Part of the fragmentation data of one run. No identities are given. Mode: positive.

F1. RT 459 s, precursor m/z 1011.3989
164.930 (8), 176.992 (4), 198.974 (100), 216.985 (8), 232.917 (3), 238.967 (2), 254.899 (5), 287.193 (4), 330.348 (2), 356.932 (11), 423.185 (4), 475.247 (4), 739.450 (84), 807.434 (8)

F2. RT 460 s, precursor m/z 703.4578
81.070 (4), 85.101 (2), 95.085 (5), 97.101 (2), 109.101 (3), 123.117 (3), 176.992 (4), 195.003 (100), 509.457 (12), 531.440 (3), 703.465 (23)

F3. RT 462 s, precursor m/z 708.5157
124.937 (12), 167.980 (22), 185.990 (10), 287.196 (9), 327.078 (10), 341.269 (7), 383.140 (19), 401.205 (20), 423.189 (12), 439.204 (38), 495.266 (100), 551.329 (56), 607.392 (73), 663.454 (55)

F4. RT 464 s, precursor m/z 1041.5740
85.029 (5), 176.993 (14), 195.004 (24), 246.996 (7), 299.259 (6), 321.035 (24), 339.043 (5), 483.292 (15), 645.347 (6), 725.519 (65), 887.566 (9), 935.799 (6), 982.631 (4), 1041.579 (100)

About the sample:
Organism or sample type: Bacillus subtilis
Acquired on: Q-Exactive
This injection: genotype: surfactin (srf) knockout
Dataset: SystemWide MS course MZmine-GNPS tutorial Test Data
